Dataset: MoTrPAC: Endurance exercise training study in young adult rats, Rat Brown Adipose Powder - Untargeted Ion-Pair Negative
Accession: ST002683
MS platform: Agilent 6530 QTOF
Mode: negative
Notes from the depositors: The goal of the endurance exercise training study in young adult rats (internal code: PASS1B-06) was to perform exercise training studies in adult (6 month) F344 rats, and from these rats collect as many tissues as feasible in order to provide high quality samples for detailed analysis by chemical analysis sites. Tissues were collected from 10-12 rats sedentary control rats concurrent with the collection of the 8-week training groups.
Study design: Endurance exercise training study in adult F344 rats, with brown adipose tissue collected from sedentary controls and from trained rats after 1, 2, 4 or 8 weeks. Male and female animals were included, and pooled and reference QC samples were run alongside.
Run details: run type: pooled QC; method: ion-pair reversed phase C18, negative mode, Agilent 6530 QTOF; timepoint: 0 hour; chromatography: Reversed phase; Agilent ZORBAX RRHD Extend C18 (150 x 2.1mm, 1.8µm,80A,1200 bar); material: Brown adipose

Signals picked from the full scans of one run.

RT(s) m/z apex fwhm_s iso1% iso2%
798 407.005 2.3e3 12 - -
798 568.022 2.1e3 11 - -
798 780.047 1.7e3 14 - -
799 587.022 6.0e3 51 - -
799 549.017 4.9e3 24 52 -
799 659.036 4.9e3 62 - -
799 593.029 4.3e3 53 - -
799 785.049 3.6e3 36 - -
799 499.015 3.5e3 19 - -
799 485.011 3.4e3 26 - -
799 769.049 3.4e3 39 - -
799 823.047 3.1e3 27 - -
799 493.012 3.1e3 30 - -
799 497.239 3.1e3 4 - -
799 441.004 3.0e3 16 - -
799 601.321 2.5e3 5 - -
799 620.040 2.1e3 32 - -
799 552.029 2.0e3 6 - -
799 654.054 2.0e3 8 - -
799 752.051 1.8e3 25 - -
799 664.085 1.7e3 13 - -
799 774.055 1.7e3 13 - -
800 583.030 5.7e3 44 41 71
800 537.021 5.7e3 49 36 59
800 599.024 5.0e3 58 - -
800 743.041 4.6e3 50 - -
800 577.026 4.2e3 26 - -
800 755.044 4.2e3 57 - -
800 735.046 3.9e3 43 - -
800 757.045 3.8e3 43 - -
800 662.039 2.7e3 32 - -
800 869.061 2.6e3 60 - -
800 423.004 2.4e3 13 - -
800 674.050 2.3e3 22 - -
800 433.008 2.1e3 23 - -
800 867.050 1.8e3 16 - -
800 871.063 1.8e3 13 - -
800 873.057 1.7e3 26 - -
801 601.028 5.8e3 44 - -
801 555.018 5.4e3 37 - -
801 631.028 5.2e3 48 - -
801 615.032 4.9e3 47 - -
801 581.023 4.7e3 56 53 -
801 591.024 4.0e3 24 - -
801 793.047 3.2e3 49 - -
801 805.044 2.8e3 16 - -
801 849.046 2.4e3 25 - -
801 425.005 2.4e3 28 - -
801 841.050 2.2e3 35 - -
801 620.031 2.2e3 13 - -
801 443.007 2.1e3 11 - -
801 604.037 2.0e3 48 - -
801 857.049 1.9e3 13 - -
802 689.039 5.2e3 49 - -
802 625.033 4.8e3 57 - -
802 649.030 4.3e3 58 - -
802 553.016 3.9e3 24 - -
802 521.013 3.1e3 25 - -
802 439.008 3.0e3 21 - -
802 614.032 3.0e3 44 - -
802 809.041 2.9e3 41 - -
802 795.045 2.8e3 29 - -
802 594.034 2.8e3 34 - -
802 815.049 2.7e3 38 - -
802 570.024 2.5e3 14 - -
802 590.042 2.5e3 12 - -
802 588.030 2.3e3 64 - -
802 834.054 2.0e3 12 - -
802 863.058 2.0e3 34 - -
802 720.037 2.0e3 8 - -
802 514.020 2.0e3 20 - -
802 875.058 1.9e3 41 - -
803 633.033 5.9e3 44 - -
803 645.030 5.7e3 60 51 -
803 629.032 4.9e3 52 - -
803 705.040 4.8e3 56 - -
803 623.033 4.6e3 33 - -
803 759.041 4.5e3 50 - -
803 559.020 4.3e3 22 - -
803 723.039 4.2e3 59 - -
803 707.037 4.2e3 56 - -
803 763.042 3.7e3 52 - -
803 775.048 3.4e3 30 - -
803 799.052 3.0e3 49 63 -
803 477.012 3.0e3 27 - -
803 578.036 2.7e3 52 - -
803 668.043 2.5e3 20 - -
803 845.058 2.5e3 25 - -
803 835.052 2.5e3 49 - -
803 700.044 2.4e3 22 - -
803 853.057 2.1e3 43 - -
803 885.066 1.9e3 45 - -
804 693.037 4.7e3 56 - -
804 611.032 4.5e3 41 - -
804 655.038 4.4e3 43 - -
804 805.052 3.6e3 29 49 83
804 803.050 3.3e3 18 - -
804 612.035 3.1e3 23 - -
804 511.015 2.8e3 12 - -
804 728.050 2.6e3 12 - -
804 431.004 2.6e3 8 - -
804 638.036 2.5e3 25 - -
804 670.036 2.5e3 31 - -
804 712.052 2.2e3 16 - -
804 568.016 2.2e3 18 - -
804 768.047 2.0e3 21 - -
805 651.032 5.8e3 48 - -
805 697.039 5.0e3 47 53 -
805 725.038 4.8e3 50 - -
805 673.039 4.6e3 45 62 -
805 639.037 4.5e3 47 - -
805 567.023 4.4e3 46 - -
805 719.042 4.2e3 38 65 -
805 685.041 4.1e3 22 - -
805 617.021 4.0e3 28 - -
805 789.048 3.4e3 38 62 102
805 819.051 3.0e3 37 - -
805 598.033 2.8e3 42 - -
805 602.030 2.7e3 37 - -
805 552.019 1.9e3 26 - -
805 413.009 1.7e3 8 - -
806 621.036 4.4e3 52 - -
806 557.021 3.6e3 7 - -
806 745.040 3.6e3 17 - -
806 449.150 3.3e3 4 - -
806 457.006 2.9e3 27 - -
806 833.053 2.8e3 55 - -
806 817.048 2.8e3 49 - -
807 599.262 5.8e3 5 - -
807 679.037 5.4e3 54 - -
807 458.239 5.4e3 5 - -
807 637.028 5.3e3 50 - -
807 647.036 4.9e3 47 - -
807 657.037 4.7e3 47 - -
807 643.032 4.4e3 34 - -
807 635.026 4.2e3 36 - -
807 771.045 4.0e3 53 - -
807 533.013 3.9e3 24 - -
807 767.049 3.9e3 47 - -
807 541.013 3.5e3 16 - -
807 684.238 3.2e3 4 - -
807 821.047 3.1e3 22 - -
807 716.048 2.5e3 12 - -
807 788.045 2.2e3 11 - -
807 766.052 2.2e3 25 - -
807 769.216 2.2e3 5 - -
807 854.192 2.2e3 4 - -
807 520.013 2.0e3 31 - -
808 555.353 5.2e3 5 - -
808 739.041 4.4e3 55 - -
808 681.032 4.2e3 56 - -
808 571.021 3.5e3 38 51 -
808 797.050 3.0e3 41 - -
808 475.003 3.0e3 26 - -
808 829.052 2.9e3 47 - -
808 614.027 2.8e3 24 - -
808 566.024 2.4e3 23 - -
808 451.003 2.3e3 18 - -
808 529.064 2.2e3 5 - -
808 871.051 1.8e3 34 - -
809 663.029 5.1e3 51 66 -
809 687.037 4.6e3 55 - -
809 605.026 4.5e3 33 - -
809 711.039 4.4e3 45 - -
809 671.039 4.3e3 57 62 -
809 773.046 4.0e3 50 - -
809 717.043 3.9e3 59 64 -
809 749.046 3.6e3 51 71 107
809 753.046 3.6e3 61 61 -
809 731.040 3.5e3 37 57 -
809 783.056 3.5e3 49 - -
809 495.010 3.3e3 32 - -
809 801.047 3.2e3 54 - -
809 662.033 2.8e3 10 - -
809 831.055 2.7e3 46 - -
809 600.021 2.6e3 47 - -
809 684.041 2.6e3 43 - -
809 463.004 2.5e3 15 - -
809 746.043 2.5e3 39 - -
809 734.050 2.3e3 43 - -
809 585.327 2.3e3 4 - -
809 770.052 2.2e3 44 - -
809 818.055 2.2e3 27 - -
809 839.062 2.2e3 13 - -
809 851.055 2.2e3 52 - -
810 619.027 5.8e3 49 - -
810 665.036 5.5e3 51 - -
810 675.038 4.8e3 54 55 -
810 626.039 3.4e3 16 - -
810 646.034 3.3e3 26 - -
810 680.042 3.1e3 22 - -
810 726.042 2.8e3 53 - -
810 744.046 2.7e3 44 - -
810 652.037 2.6e3 41 - -
810 762.049 2.5e3 46 - -
810 825.052 2.3e3 53 - -
810 861.056 2.3e3 34 70 -
810 847.059 2.2e3 32 - -
810 780.058 2.2e3 26 - -
810 413.002 1.8e3 18 - -
